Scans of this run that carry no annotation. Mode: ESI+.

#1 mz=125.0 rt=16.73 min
strong (>30%): 96.9 107.0
medium (5-30%): 68.8 80.8 82.9 124.9
weak (<5%): 78.9

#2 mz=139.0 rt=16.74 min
strong (>30%): 96.8 120.8
medium (5-30%): 92.9 94.9 97.8 111.0 138.9
weak (<5%): 68.9 78.9 80.8 118.5

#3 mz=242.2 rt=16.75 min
strong (>30%): 142.1 184.2 186.1
medium (5-30%): 100.0 130.0 224.1 242.3
weak (<5%): 200.2 200.8

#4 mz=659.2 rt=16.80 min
strong (>30%): 541.3 567.3 641.3
medium (5-30%): 317.3 549.4
weak (<5%): 224.9 397.3 449.2 467.4 475.3 493.2 523.3

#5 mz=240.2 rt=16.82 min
strong (>30%): 95.0 108.9 183.1 222.1 240.2
medium (5-30%): 80.9 82.9 96.9 122.9 158.2 165.0 166.0 178.0 179.3 181.3 184.1 187.1 194.0 198.3 199.0 204.1 210.7 212.2 223.1 225.1 231.7
weak (<5%): 71.1 98.9

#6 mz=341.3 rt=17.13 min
strong (>30%): 225.0 280.2 323.2
medium (5-30%): 123.0 189.1 193.0 196.9 205.0 209.0 237.4 243.1 267.2 277.0 279.2 281.0 295.1 299.9 304.9 326.1 331.6
weak (<5%): 219.0 235.0 259.3 271.1 283.0 298.3 327.3 341.0

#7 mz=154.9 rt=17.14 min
strong (>30%): 113.7 136.9
medium (5-30%): 94.9 96.9 108.9 111.0 113.1 126.9
weak (<5%): 81.0 99.0 134.0

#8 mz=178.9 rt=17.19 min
strong (>30%): 136.9 161.0
medium (5-30%): 107.0 108.9 119.0 120.9 123.0 133.1 135.0 137.9 151.0
weak (<5%): 94.8 158.7 179.1

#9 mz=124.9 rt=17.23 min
strong (>30%): 96.9 106.9
medium (5-30%): 68.8 80.9 82.9 124.9
weak (<5%): 78.8 92.9

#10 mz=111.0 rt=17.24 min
strong (>30%): 90.1 111.0
medium (5-30%): 68.9 82.8 92.9 99.0
weak (<5%): 54.9 81.1 90.9

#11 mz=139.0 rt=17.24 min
strong (>30%): 96.8 97.8 121.0
medium (5-30%): 68.9 92.9 95.0 111.0 139.0
weak (<5%): 80.9 118.5

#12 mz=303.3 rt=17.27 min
strong (>30%): 242.2
medium (5-30%): 240.2 241.2
weak (<5%): 285.1

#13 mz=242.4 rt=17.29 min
strong (>30%): 95.8 142.0 184.1 185.1 186.1 200.9 223.9 242.2
medium (5-30%): 95.0 97.0 100.0 109.0 110.2 111.0 124.1 130.0 143.1 144.9 159.1 167.0 194.1 196.2 198.8 200.0 201.9 213.1 214.1 225.0

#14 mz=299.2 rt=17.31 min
strong (>30%): 281.1
medium (5-30%): 98.9 115.3 122.9 142.8 152.9 199.2 209.1 217.3 227.2 237.6 238.3 241.3 243.1 253.1 254.2 256.1 257.0 258.0 263.1 268.3 271.2 282.3 283.0
weak (<5%): 116.8 133.1 201.1 290.2

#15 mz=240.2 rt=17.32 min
strong (>30%): 94.9 108.9 183.0 240.2
medium (5-30%): 80.8 82.9 84.9 97.0 123.0 165.1 212.0
weak (<5%): 70.9 78.9 98.9

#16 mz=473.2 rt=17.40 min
strong (>30%): 283.2 301.1
medium (5-30%): 255.2 265.1 401.4 419.3 437.2 455.3
weak (<5%): 145.1 175.1 223.1 237.1 247.1 289.2 291.0 297.3 325.2 343.2 373.2 391.3

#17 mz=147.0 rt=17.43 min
strong (>30%): 105.7 119.0
medium (5-30%): 105.0 129.1 146.9
weak (<5%): 126.4 129.9

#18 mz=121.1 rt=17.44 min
strong (>30%): 92.9 104.8 121.0
medium (5-30%): 78.9
weak (<5%): 90.9

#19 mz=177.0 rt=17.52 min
strong (>30%): 120.9 135.0 144.9 148.9 159.1
medium (5-30%): 107.0 119.0 132.8 177.0
weak (<5%): 80.9 88.9 92.9 95.0 116.8 131.0 135.9 149.5

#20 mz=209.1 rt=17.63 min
strong (>30%): 152.9 167.0 181.1 191.0
medium (5-30%): 92.9 96.9 107.0 108.9 110.8 113.0 120.9 122.9 125.0 134.9 149.0 151.0 162.9 165.0 167.9 173.1 177.0 209.2
weak (<5%): 94.8 115.1 137.1 145.1 193.0 194.2

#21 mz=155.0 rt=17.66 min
strong (>30%): 108.9 113.9 136.9
medium (5-30%): 94.9 111.0 112.8 127.0
weak (<5%): 81.0 96.9 98.9 118.8 122.9

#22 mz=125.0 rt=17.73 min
strong (>30%): 96.9 106.9
medium (5-30%): 68.9 81.0 82.9 125.0
weak (<5%): 66.9 78.9

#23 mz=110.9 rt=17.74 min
strong (>30%): 90.1
medium (5-30%): 68.9 82.9 92.8 99.3 110.8
weak (<5%): 67.0 90.9 98.5

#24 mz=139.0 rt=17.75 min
strong (>30%): 96.8 120.9
medium (5-30%): 92.9 94.9 97.8 111.0 139.0
weak (<5%): 68.9 81.0

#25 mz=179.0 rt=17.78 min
strong (>30%): 136.9 161.0
medium (5-30%): 120.9 123.0 132.9 137.9 151.0
weak (<5%): 94.9 107.0 109.0 119.0 135.0 178.9

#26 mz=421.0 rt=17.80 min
strong (>30%): 403.0
medium (5-30%): 221.1 232.9 234.9 247.1 252.2 257.0 263.2 279.5 301.0 307.1 319.3 323.4 333.3 346.6 360.4 361.1 362.6 363.3 375.1 377.3 379.3 380.0 385.3 389.2 399.1 403.8 407.5

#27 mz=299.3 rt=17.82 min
strong (>30%): 98.9 254.2 281.2
medium (5-30%): 100.0 117.0 214.2 238.1 256.1 268.2
weak (<5%): 86.0 175.0 198.2 235.2 238.9 253.0 263.2

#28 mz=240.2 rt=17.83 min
strong (>30%): 94.9 108.9 183.0 240.2
medium (5-30%): 80.9 82.8 122.9 165.0 199.0 212.1 222.1
weak (<5%): 70.9 84.9 97.1 98.8 154.0 158.1 161.8 180.9 184.1 198.2 204.1 208.2 225.1

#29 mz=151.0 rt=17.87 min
strong (>30%): 94.8 106.9 108.9 123.0 133.0
medium (5-30%): 80.9 89.0 92.9 109.8 130.3 151.0
weak (<5%): 105.0 107.9 121.0 122.0

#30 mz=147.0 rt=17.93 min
strong (>30%): 105.8 118.9
medium (5-30%): 105.2 129.1 147.0

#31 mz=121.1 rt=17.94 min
strong (>30%): 92.9 104.8 121.0
medium (5-30%): 78.9
weak (<5%): 91.0

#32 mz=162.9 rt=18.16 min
strong (>30%): 121.0 135.1 145.0
medium (5-30%): 104.8 106.9 121.9 163.2
weak (<5%): 56.9 78.9 81.0 116.9 118.9 120.2 134.1

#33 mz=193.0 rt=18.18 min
strong (>30%): 135.0 150.9 174.9
medium (5-30%): 82.9 107.0 108.9 119.0 121.0 122.9 132.9 137.0 147.0 151.9 165.0
weak (<5%): 92.8 94.8 149.0 156.9 171.9

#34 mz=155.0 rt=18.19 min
strong (>30%): 108.9 113.9 137.0
medium (5-30%): 84.9 94.9 96.9 99.0 111.0 113.1 126.7
weak (<5%): 119.0 123.1 134.7 154.9

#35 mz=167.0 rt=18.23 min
strong (>30%): 121.0 123.0 139.0 149.0
medium (5-30%): 94.9 106.8 108.9 110.8 124.9 125.9 146.3
weak (<5%): 79.0 82.9 92.9

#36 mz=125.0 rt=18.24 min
strong (>30%): 96.9 106.9
medium (5-30%): 81.0 82.9 124.8
weak (<5%): 68.9 78.9

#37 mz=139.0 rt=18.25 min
strong (>30%): 96.8 120.9 138.9
medium (5-30%): 92.9 95.0 97.8 111.0
weak (<5%): 68.9 80.9 82.9 118.1

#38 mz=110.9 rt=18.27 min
strong (>30%): 90.1
medium (5-30%): 68.8 82.9 92.9 98.8 99.4 111.0
weak (<5%): 90.9

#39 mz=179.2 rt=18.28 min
strong (>30%): 136.9 160.9
medium (5-30%): 120.9 123.0 133.0 137.9 151.0
weak (<5%): 94.9 107.0 109.0 118.9 135.0 179.0

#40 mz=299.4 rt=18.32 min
strong (>30%): 268.3
medium (5-30%): 99.0 238.0 253.2 254.2 257.2 263.2 281.1 282.2
weak (<5%): 122.9 173.2 198.9 200.1 228.0 239.1 241.1 255.1 264.2 270.8 283.1

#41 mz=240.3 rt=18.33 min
strong (>30%): 94.9 108.9 183.0 222.1 240.0
medium (5-30%): 80.9 82.9 97.0 123.0 157.9 165.1 170.0 180.2 180.9 182.0 199.0 204.1 212.1 226.1
weak (<5%): 85.0 121.0 169.0 171.0 196.5 208.1 213.0 223.2 225.5

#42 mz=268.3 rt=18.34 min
strong (>30%): 94.9 211.1 227.0 250.1
medium (5-30%): 80.9 82.8 97.0 109.0 110.9 123.0 137.1 152.1 170.2 196.9 199.0 209.1 209.9 222.0 224.1 225.1 226.3 232.0 239.6 240.4 247.3 252.0 252.6 268.3

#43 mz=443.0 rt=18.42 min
strong (>30%): 397.3 401.6 425.3
medium (5-30%): 210.4 237.1 239.1 254.7 265.1 269.2 283.1 291.5 293.3 295.1 307.2 321.4 323.5 339.3 353.1 355.3 364.4 369.2 381.3 382.2 398.9 402.3 407.1 421.7 424.2

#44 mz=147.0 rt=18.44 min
strong (>30%): 105.8 119.0
medium (5-30%): 105.0 128.9 146.9

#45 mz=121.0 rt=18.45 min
strong (>30%): 92.8 104.9 120.9
medium (5-30%): 78.9
weak (<5%): 91.1 102.8

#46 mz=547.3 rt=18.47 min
strong (>30%): 357.2 529.2
medium (5-30%): 417.4 511.4
weak (<5%): 281.2 315.4 323.0 355.1 389.4 399.3 413.2 435.4 457.2 459.2 487.5 493.2

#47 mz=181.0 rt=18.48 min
strong (>30%): 123.0 139.0 163.0
medium (5-30%): 80.9 106.9 120.9 125.0 135.0 139.8 153.0 181.0
weak (<5%): 92.9 94.9 96.9 108.9 110.9 137.0 149.0 151.0

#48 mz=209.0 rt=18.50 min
strong (>30%): 191.1
medium (5-30%): 94.9 109.1 112.9 121.0 123.0 133.1 135.0 137.0 139.0 148.9 151.0 153.0 163.0 167.1 167.9 173.0 181.1
weak (<5%): 106.9 110.7 124.9 145.0 147.3 165.0 176.9 186.1 188.4 209.1

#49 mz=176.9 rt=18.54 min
strong (>30%): 134.9 159.0
medium (5-30%): 107.0 119.0 121.0 132.9 149.0
weak (<5%): 93.0 94.9 131.0 135.9 177.0

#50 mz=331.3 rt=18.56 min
strong (>30%): 270.2
medium (5-30%): 268.4 269.3
weak (<5%): 313.1

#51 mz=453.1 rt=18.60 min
strong (>30%): 281.2 299.1 435.3
medium (5-30%): 175.1 197.1 263.1 393.3 399.2 409.2 417.1
weak (<5%): 235.1 251.1 253.2 279.0 285.1 289.2 301.2 321.3 323.2 329.0 333.3 337.0 375.3 379.2 389.2 395.2 407.0 407.7

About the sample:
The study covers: Echinacea purpurea, Withania somnifera, Actaea racemosa
Acquired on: LTQ XL
Preparation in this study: Plant material and supplements extracted; some extracts fractionated by water-methanol steps; analysed by LC-MS/MS on an LTQ XL.
Material: aerial parts
Data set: Analysis of botanicals and botanical supplements by LC-MS/MS-based molecular networking: approaches for annotating plant metabolites and authentication
Repository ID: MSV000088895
